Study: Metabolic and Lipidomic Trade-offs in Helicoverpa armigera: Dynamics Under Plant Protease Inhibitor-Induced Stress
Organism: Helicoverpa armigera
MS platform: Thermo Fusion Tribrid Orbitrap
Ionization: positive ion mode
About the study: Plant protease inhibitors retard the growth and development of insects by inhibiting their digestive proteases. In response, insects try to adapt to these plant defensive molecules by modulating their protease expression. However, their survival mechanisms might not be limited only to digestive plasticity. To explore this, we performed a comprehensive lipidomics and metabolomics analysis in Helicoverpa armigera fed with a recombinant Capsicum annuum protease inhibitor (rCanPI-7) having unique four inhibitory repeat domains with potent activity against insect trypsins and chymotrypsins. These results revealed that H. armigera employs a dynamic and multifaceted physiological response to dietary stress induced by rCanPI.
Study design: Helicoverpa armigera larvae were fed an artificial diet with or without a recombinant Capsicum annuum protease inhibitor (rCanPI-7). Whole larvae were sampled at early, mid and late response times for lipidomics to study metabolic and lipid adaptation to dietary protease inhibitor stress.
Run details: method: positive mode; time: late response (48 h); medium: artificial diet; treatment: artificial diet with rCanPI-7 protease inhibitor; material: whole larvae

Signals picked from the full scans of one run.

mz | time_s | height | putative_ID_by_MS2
311.2559 | 281 | 4.0e6 | C19H35O3+
760.5732 | 283 | 3.3e6 |
315.2507 | 288 | 2.3e7 | Dibutyl sebacate, C18H34O4 [M+H]+
524.3676 | 288 | 2.1e7 | C26H55NO7P+
337.2325 | 288 | 8.6e6 |
716.5472 | 288 | 3.6e6 |
259.1885 | 288 | 3.0e6 |
672.5217 | 294 | 3.3e6 | C34H74NO11+
695.3874 | 295 | 3.8e6 |
679.4134 | 297 | 1.5e7 |
654.3278 | 297 | 8.9e6 |
628.4953 | 297 | 2.7e6 |
637.3012 | 297 | 2.1e6 |
659.2830 | 297 | 1.7e6 |
674.4586 | 299 | 2.6e7 |
546.3494 | 299 | 3.5e6 |
428.3704 | 301 | 4.2e6 |
427.3001 | 303 | 5.8e6 |
550.3831 | 303 | 3.1e6 | C28H57NO7P+
664.3801 | 305 | 2.0e6 |
584.4694 | 305 | 2.0e6 |
540.4434 | 310 | 1.6e6 |
601.3672 | 314 | 5.7e6 |
930.6300 | 314 | 2.0e6 |
596.4119 | 316 | 5.1e6 |
886.6040 | 318 | 2.5e6 |
842.5781 | 322 | 2.8e6 |
798.5523 | 326 | 2.0e6 |
428.4068 | 331 | 6.3e6 |
353.2637 | 335 | 4.8e6 |
532.3962 | 344 | 1.7e7 | C32H54NO5+
437.3384 | 344 | 1.2e7 |
455.3489 | 344 | 1.1e7 |
560.4272 | 344 | 1.7e6 |
537.3514 | 350 | 8.2e6 |
379.2792 | 352 | 2.2e6 |
523.3725 | 354 | 4.0e7 |
423.3594 | 356 | 6.0e7 |
441.3697 | 356 | 1.9e7 | C30H49O2+
405.3488 | 356 | 1.3e7 |
518.4172 | 356 | 7.3e6 | C32H56NO4+
501.3906 | 356 | 4.9e6 | C32H53O4+
545.4277 | 356 | 2.4e6 |
483.3801 | 356 | 1.9e6 | C32H51O3+
273.2194 | 356 | 1.8e6 |
546.4481 | 357 | 2.4e6 |
544.3598 | 359 | 6.0e6 |
527.3331 | 359 | 3.8e6 |
516.4014 | 383 | 2.9e6 | C32H54NO4+
421.3436 | 383 | 1.8e6 |
521.3567 | 385 | 3.0e6 |
455.3314 | 411 | 4.8e6 |
814.5543 | 411 | 2.3e6 |
894.5672 | 422 | 4.7e6 |
899.5224 | 422 | 2.9e6 |
527.3333 | 426 | 2.2e6 |
439.3151 | 430 | 7.2e6 | C27H44NaO3+
434.3601 | 432 | 4.9e7 | C27H48NO3+
357.3127 | 432 | 2.2e7 | C25H41O+
339.3022 | 432 | 7.0e6 |
374.3391 | 432 | 1.8e6 | C25H44NO+
456.4381 | 434 | 2.4e7 |
381.2948 | 439 | 4.4e6 |
648.3855 | 441 | 1.3e7 |
816.5699 | 447 | 2.6e6 |
703.5211 | 450 | 1.8e6 |
391.2815 | 463 | 2.2e6 |
925.5142 | 465 | 5.5e6 |
942.5405 | 465 | 1.9e6 |
705.5368 | 467 | 1.9e6 |
687.5263 | 469 | 1.6e6 |
814.5540 | 471 | 2.1e6 |
796.5435 | 476 | 3.5e6 | C44H78NO9P [M+H]+
950.6291 | 476 | 1.7e6 |
1012.7076 | 478 | 1.9e6 |
798.5591 | 480 | 3.9e6 | C44H81NO9P+
968.6816 | 486 | 2.1e6 |
528.4951 | 487 | 1.7e6 | C32H66NO4+
484.4692 | 502 | 1.0e8 | C30H62NO3+
486.4750 | 508 | 5.5e6 |
615.4554 | 508 | 3.8e6 | C36H64NaO6+
610.5001 | 508 | 2.7e6 | C36H68NO6+
705.5367 | 508 | 2.1e6 |
745.5177 | 508 | 1.6e6 |
632.3903 | 510 | 3.6e6 |
617.4716 | 510 | 1.9e6 |
615.3640 | 510 | 1.9e6 |
932.6186 | 510 | 1.8e6 |
703.5191 | 510 | 1.6e6 |
360.3211 | 514 | 1.6e6 |
675.6719 | 516 | 1.9e7 | C44H87N2O2+
338.3393 | 516 | 1.3e7 | C22H44NO+
934.6345 | 518 | 4.0e7 |
939.5889 | 518 | 8.0e6 |
816.5696 | 518 | 1.8e6 |
707.5525 | 522 | 2.6e6 |
673.4973 | 522 | 1.9e6 |
431.1760 | 523 | 3.1e7 |
800.5754 | 523 | 3.0e6 |
798.5594 | 527 | 4.7e6 | C44H81NO9P+
689.5417 | 533 | 2.5e6 |
381.3701 | 534 | 2.5e6 |
687.5265 | 538 | 1.2e7 |
556.5263 | 540 | 2.4e6 | C34H70NO4+
612.5158 | 546 | 2.0e6 |
502.4223 | 553 | 2.7e7 | C32H56NO3+
425.3748 | 553 | 3.4e6 |
507.3773 | 555 | 6.6e6 |
778.5332 | 557 | 6.6e6 | C44H76NO8P [M+H]+
556.5264 | 563 | 6.1e6 |
800.5752 | 565 | 3.5e6 |
675.5128 | 565 | 2.2e6 |
599.4608 | 568 | 2.5e6 |
559.4684 | 568 | 2.3e6 |
673.5236 | 570 | 8.7e6 | C37H73N2O6P [M+H]+
594.5056 | 570 | 2.2e6 | C36H68NO5+
728.5180 | 578 | 2.7e6 | C40H75NO8P+
653.4711 | 578 | 1.7e6 |
512.5006 | 580 | 3.8e8 | C32H66NO3+
663.5263 | 580 | 4.9e6 | C39H71N2O6+
689.5417 | 581 | 8.8e6 |
512.4836 | 581 | 5.2e6 |
512.4786 | 581 | 3.2e6 |
534.4821 | 581 | 1.7e6 | C32H65NNaO3+
754.5330 | 587 | 1.3e7 |
804.5484 | 587 | 6.6e6 | C46H79NO8P+
711.5237 | 587 | 1.9e6 | C41H72N2NaO6+
776.5152 | 587 | 1.6e6 |
760.4836 | 589 | 3.6e6 | C41H72NO8P [M+Na]+
453.3307 | 589 | 1.8e6 |
738.5019 | 591 | 4.8e7 | C41H73NO8P+
431.3488 | 591 | 1.9e7 |
633.4922 | 591 | 2.9e6 |
575.4627 | 591 | 1.9e6 |
802.5301 | 593 | 2.8e7 | C44H78NO8P [M+Na]+
592.4893 | 593 | 4.2e6 |
780.5491 | 594 | 3.2e8 | C44H78NO8P [M+H]+
870.5173 | 594 | 2.7e6 |
852.5543 | 594 | 1.7e6 | PI 34:2, C43H79O13P [M+NH4]+
803.0318 | 594 | 1.7e6 |
675.5391 | 596 | 5.1e7 | SM 32:1;O2, C37H75N2O6P [M+H]+
697.5209 | 596 | 5.8e6 | C37H75N2NaO6P+
584.5573 | 600 | 2.1e6 |
764.5387 | 608 | 2.7e6 | C40H75O10P [M+NH4]+
687.5391 | 608 | 2.4e6 | C38H75N2O6P [M+H]+
717.5495 | 610 | 1.1e7 |
650.5313 | 610 | 6.5e6 | C39H68O6 [M+NH4]+
596.5211 | 610 | 3.8e6 | C36H70NO5+
878.5697 | 610 | 2.1e6 | C45H81O13P [M+NH4]+
655.4867 | 612 | 4.3e6 |
579.4945 | 612 | 3.4e6 | C36H67O5+
601.4764 | 612 | 3.0e6 |
742.5332 | 613 | 4.3e6 | C41H76NO8P [M+H]+
768.5489 | 613 | 3.6e6 |
526.5158 | 615 | 1.5e6 |
752.5155 | 617 | 2.5e6 | C40H76NO8P [M+Na]+
730.5335 | 621 | 3.2e7 | C40H77NO8P+
561.4840 | 621 | 5.1e6 | C36H65O4+
778.5309 | 621 | 4.9e6 |
396.4171 | 621 | 2.3e6 |
677.5564 | 621 | 2.0e6 | SM 32:0;O2, C37H77N2O6P [M+H]+
608.5208 | 621 | 1.8e6 | C37H70NO5+
626.5313 | 621 | 1.8e6 | C37H72NO6+
740.5192 | 623 | 2.6e8 | C41H75NO8P+
756.5515 | 623 | 1.1e8 |
714.5031 | 623 | 7.0e7 | C39H73NO8P+
762.4992 | 623 | 9.8e6 | C41H74NO8P [M+Na]+
659.5082 | 623 | 5.7e6 |
736.4844 | 623 | 2.4e6 | C39H72NO8P [M+Na]+
802.5904 | 623 | 1.7e6 | C44H85NO9P+
806.5640 | 625 | 4.0e6 | C46H81NO8P+
782.5186 | 626 | 1.1e7 |
783.5215 | 626 | 5.3e6 |
782.5049 | 626 | 3.5e6 |
599.5000 | 626 | 2.2e6 |
689.5575 | 628 | 8.7e6 |
794.0595 | 628 | 2.3e6 |
782.4920 | 628 | 1.9e6 |
584.5594 | 628 | 1.7e6 | C36H74NO4+
782.5694 | 630 | 1.6e9 |
782.6129 | 631 | 6.6e6 |
719.5703 | 631 | 4.4e6 | C39H79N2O7P [M+H]+
1184.3408 | 631 | 1.9e6 |
701.5589 | 633 | 5.6e7 | C39H77N2O6P [M+H]+
782.5286 | 635 | 1.2e7 |
732.5732 | 635 | 2.2e6 |
782.6362 | 635 | 1.6e6 |
783.5552 | 637 | 6.2e6 |
1184.8420 | 637 | 3.2e6 |
793.5577 | 637 | 2.3e6 |
731.5702 | 640 | 4.3e6 |
596.5254 | 640 | 1.8e6 | C36H70NO5+
863.5654 | 642 | 1.8e6 | C45H83O13P [M+H]+
880.5905 | 643 | 6.4e6 | PI 36:2, C45H83O13P [M+NH4]+
796.5923 | 643 | 2.3e6 |
805.0534 | 643 | 1.9e6 |
661.5277 | 645 | 2.3e7 | C36H74N2O6P+
1194.8177 | 645 | 1.6e7 |
744.5536 | 647 | 2.4e7 | C41H78NO8P [M+H]+
652.5509 | 647 | 7.9e6 |
690.5071 | 647 | 3.6e6 |
728.5230 | 647 | 2.5e6 |
626.5353 | 647 | 1.9e6 | C37H72NO6+
766.5357 | 647 | 1.9e6 | C41H78NNaO8P+
510.4878 | 647 | 1.7e6 |
540.5349 | 649 | 1.9e8 | C34H70NO3+
804.5510 | 649 | 4.7e7 |
534.4879 | 649 | 4.3e6 |
778.5360 | 649 | 2.8e6 | C42H78NNaO8P+
657.5061 | 649 | 1.8e6 |
872.5375 | 649 | 1.6e6 |
770.5697 | 650 | 2.3e7 | C43H81NO8P+
724.5278 | 650 | 4.5e6 |
808.5849 | 650 | 3.4e6 |
594.5081 | 650 | 2.2e6 | C36H68NO5+
792.5499 | 650 | 1.6e6 | C43H80NO8P [M+Na]+
703.5389 | 652 | 2.5e6 |
788.5422 | 652 | 2.2e6 | PS 36:2, C42H78NO10P [M+H]+
738.5046 | 654 | 7.8e6 | C39H74NO8P [M+Na]+
716.5226 | 656 | 2.3e8 | PE 34:2, C39H74NO8P [M+H]+
725.5567 | 656 | 5.3e6 |
724.5718 | 656 | 4.4e6 |
566.5505 | 656 | 1.8e6 | C36H72NO3+
575.5034 | 656 | 1.7e6 |
703.5750 | 657 | 2.2e8 |
610.5405 | 657 | 1.6e6 |
742.5384 | 659 | 2.0e8 | PE 36:3, C41H76NO8P [M+H]+
764.5199 | 661 | 4.9e6 | C41H76NO8P [M+Na]+
733.5849 | 661 | 3.0e6 |
742.4994 | 661 | 1.6e6 |
732.5538 | 663 | 2.9e7 |
745.5850 | 664 | 3.6e7 |
715.5751 | 664 | 8.2e6 | SM 35:2;O2, C40H79N2O6P [M+H]+
758.6078 | 664 | 3.6e6 |
758.5698 | 666 | 7.8e8 | C42H81NO8P+
780.5524 | 666 | 1.3e7 |
279.2317 | 668 | 3.1e6 | C18H31O2+
632.5249 | 669 | 2.2e6 | DG 36:5, C39H66O5 [M+NH4]+
654.5667 | 669 | 2.1e6 |
768.5546 | 669 | 1.6e6 |
518.4931 | 671 | 3.8e6 | C34H64NO2+
784.5856 | 673 | 9.8e8 |
687.5437 | 673 | 3.5e6 |
705.5912 | 676 | 3.3e6 | SM 34:0;O2, C39H81N2O6P [M+H]+
730.5383 | 678 | 7.8e6 | C40H77NO8P+
784.5527 | 679 | 1.1e7 |
784.5688 | 679 | 9.0e6 |
784.5307 | 679 | 2.8e6 |
806.5669 | 683 | 1.7e7 |
700.5279 | 683 | 1.7e6 | PE O-34:3, C39H74NO7P [M+H]+
582.5091 | 685 | 3.5e6 |
810.6007 | 686 | 1.5e7 | C46H84NO8P [M+H]+
747.5733 | 686 | 4.5e6 |
750.5438 | 686 | 3.0e6 | C41H78NNaO7P+
718.5383 | 688 | 6.4e7 | C39H77NO8P+
747.6010 | 688 | 2.4e7 | C41H84N2O7P+
608.5249 | 688 | 5.9e6 |
740.5214 | 688 | 3.0e6 |
802.5971 | 688 | 2.0e6 |
726.5434 | 690 | 3.7e7 | C41H76NO7P [M+H]+
717.5906 | 690 | 2.3e7 | SM 35:1;O2, C40H81N2O6P [M+H]+
538.5193 | 690 | 1.1e7 |
689.5593 | 691 | 1.5e7 |
562.5193 | 691 | 9.4e6 |
752.5589 | 691 | 6.1e6 |
520.5087 | 691 | 5.3e6 |
751.5724 | 691 | 4.2e6 | C41H81N2NaO6P+
728.6031 | 691 | 2.0e6 |
729.5906 | 693 | 1.4e8 | C41H82N2O6P+
759.5996 | 693 | 8.2e6 |
744.5541 | 696 | 1.9e8 |
634.5407 | 696 | 1.3e8 |
337.2734 | 696 | 1.5e6 |
770.5696 | 698 | 8.0e6 | C43H81NO8P+
617.5141 | 698 | 3.8e6 |
752.6031 | 698 | 2.5e6 |
772.5852 | 700 | 5.7e7 | C43H82NO8P [M+H]+
639.4957 | 700 | 7.2e6 |
766.5356 | 700 | 5.4e6 |
768.5915 | 700 | 1.9e6 |
568.5664 | 701 | 7.9e7 | C36H74NO3+
279.2317 | 701 | 8.0e6 | C18H31O2+
490.4253 | 701 | 5.7e6 | C31H56NO3+
798.6007 | 701 | 5.1e6 | C45H85NO8P+
788.6182 | 701 | 2.3e6 | PC 36:1, C44H86NO8P [M+H]+
473.3988 | 701 | 2.3e6 | alpha-TOCHOPHERYL ACETATE, C31H52O3 [M+H]+
749.6176 | 703 | 3.4e6 |
596.5250 | 703 | 1.7e6 | DG 33:2, C36H66O5 [M+NH4]+
719.6077 | 703 | 1.6e6 | C40H84N2O6P+
760.5854 | 707 | 3.7e8 |
734.5693 | 707 | 9.8e6 |
594.5821 | 707 | 5.8e6 | C38H76NO3+
731.6064 | 712 | 2.8e8 | C41H84N2O6P+
663.4540 | 712 | 1.7e8 |
680.4805 | 712 | 1.2e8 |
773.6169 | 712 | 2.3e7 |
546.5245 | 712 | 6.9e6 |
753.5886 | 712 | 6.6e6 | C41H83N2NaO6P+
685.4356 | 712 | 3.6e6 |
762.6179 | 712 | 1.9e6 |
761.6113 | 715 | 2.1e6 |
750.5411 | 717 | 3.2e6 |
728.5594 | 719 | 9.4e7 | C41H79NO7P+
743.6063 | 720 | 4.9e6 | SM 37:2;O2, C42H83N2O6P [M+H]+
761.6179 | 720 | 2.3e6 |
786.6013 | 722 | 6.3e8 | C44H85NO8P+
610.5405 | 722 | 4.1e7 |
812.6163 | 722 | 2.6e7 | C46H87NO8P+
787.5608 | 722 | 2.8e6 |
650.5356 | 722 | 2.3e6 | C39H68O6 [M+NH4]+
601.5192 | 726 | 2.7e6 |
615.4961 | 726 | 2.1e6 |
787.6465 | 726 | 1.6e6 |
575.5034 | 726 | 1.5e6 | C37H68O5 [M+H-H2O]+
636.5563 | 727 | 1.3e8 | DG 36:3, C39H70O5 [M+NH4]+
730.5752 | 727 | 3.5e7 | C41H81NO7P+
746.5697 | 727 | 2.5e7 |
754.5748 | 727 | 1.2e7 | C43H81NO7P+
590.5507 | 727 | 7.3e6 |
641.5115 | 727 | 7.0e6 | C39H70O5 [M+Na]+
619.5297 | 727 | 2.9e6 |
337.2735 | 727 | 2.1e6 | C21H37O3+
676.5512 | 727 | 1.9e6 | C41H70O6 [M+NH4]+
780.6516 | 729 | 3.6e6 |
566.5507 | 731 | 2.0e7 |
548.5401 | 731 | 7.7e6 |
733.6205 | 732 | 1.1e7 |
588.5327 | 732 | 1.7e6 |
808.5827 | 734 | 1.1e7 |
742.5748 | 734 | 6.6e6 | C42H81NO7P+
775.6326 | 736 | 1.5e7 |
774.6013 | 738 | 1.9e7 |
624.5563 | 739 | 1.8e6 | DG 35:2, C38H70O5 [M+NH4]+
744.5914 | 741 | 3.1e6 |
745.6220 | 743 | 2.8e7 | C42H85N2O6P [M+H]+
1160.0029 | 745 | 2.9e6 |
604.5664 | 745 | 2.3e6 | C39H73NO3 [M+H]+
592.5301 | 745 | 2.1e6 |
565.5667 | 745 | 1.9e6 |
652.5512 | 747 | 1.9e7 | C39H74NO6+
293.2473 | 747 | 6.5e6 | C19H33O2+
787.6276 | 747 | 5.4e6 |
586.5406 | 747 | 5.0e6 | DG 32:0, C35H68O5 [M+NH4]+
1186.0185 | 747 | 4.3e6 |
574.5558 | 747 | 3.9e6 | C38H72NO2+
591.4961 | 747 | 3.5e6 |
551.5034 | 747 | 3.3e6 |
580.5664 | 747 | 2.7e6 |
610.5769 | 747 | 2.5e6 | C38H76NO4+
678.5668 | 748 | 4.8e6 | C41H72O6 [M+NH4]+
596.5978 | 750 | 6.6e7 | C38H78NO3+
612.5563 | 750 | 3.9e7 | DG 34:1, C37H70O5 [M+NH4]+
757.6215 | 750 | 2.4e7 | C43H85N2O6P [M+H]+
617.5116 | 750 | 8.1e6 | C37H70NaO5+
577.5190 | 750 | 2.2e6 | C37H69O4+
313.2735 | 750 | 1.8e6 |
638.5720 | 752 | 8.4e7 | DG 36:2, C39H72O5 [M+NH4]+
756.5906 | 752 | 5.9e7 | C43H83NO7P+
800.6162 | 752 | 1.4e7 | C45H86NO8P [M+H]+
732.5902 | 752 | 7.5e6 | C41H83NO7P+
770.6060 | 752 | 4.9e6 |
339.2891 | 752 | 4.0e6 | C21H39O3+
778.5728 | 752 | 3.2e6 |
603.5346 | 752 | 2.6e6 | C39H71O4+
928.7603 | 752 | 2.4e6 |
621.5454 | 752 | 2.0e6 |
643.5271 | 754 | 9.9e6 |
622.6133 | 754 | 7.8e6 | C40H80NO3+
782.6664 | 754 | 3.7e6 |
777.6488 | 754 | 3.3e6 |
756.6487 | 754 | 1.9e6 |
664.5876 | 755 | 2.4e6 | DG 38:3, C41H74O5 [M+NH4]+
789.6442 | 757 | 2.6e6 |
612.5926 | 757 | 1.6e6 |
758.6057 | 759 | 2.5e7 |
618.5820 | 759 | 4.1e6 |
628.5512 | 759 | 2.8e6 | TG 34:0, C37H70O6 [M+NH4]+
747.6385 | 759 | 2.7e6 | SM 37:0;O2, C42H87N2O6P [M+H]+
780.5889 | 759 | 1.9e6 |
594.5821 | 763 | 4.2e6 |
788.6163 | 764 | 1.7e8 | C44H86NO8P [M+H]+
801.6479 | 764 | 1.1e7 |
762.6011 | 764 | 9.5e6 | PC 34:0, C42H84NO8P [M+H]+
772.6220 | 766 | 1.3e7 | PC O-36:2, C44H86NO7P [M+H]+
810.5984 | 766 | 9.5e6 | C44H86NNaO8P+
759.6374 | 770 | 4.5e7 | SM 38:1;O2, C43H87N2O6P [M+H]+
781.6202 | 770 | 4.3e6 | C43H87N2O6P [M+Na]+
771.6378 | 770 | 2.4e6 | SM 39:2;O2, C44H87N2O6P [M+H]+
696.5927 | 773 | 4.3e6 |
654.5670 | 773 | 3.3e6 | C39H72O6 [M+NH4]+
619.5275 | 775 | 9.6e6 |
579.5349 | 775 | 7.0e6 |
840.6479 | 775 | 4.0e6 |
680.5827 | 775 | 2.0e6 |
814.6322 | 777 | 2.7e7 | C46H88NO8P [M+H]+
614.5722 | 777 | 1.2e7 | DG 34:0, C37H72O5 [M+NH4]+
640.5880 | 779 | 6.4e6 | DG 36:1, C39H74O5 [M+NH4]+
904.7605 | 781 | 4.5e6 | C55H98O8 [M+NH4]+
930.7760 | 783 | 6.9e6 |
760.6219 | 783 | 2.7e6 |
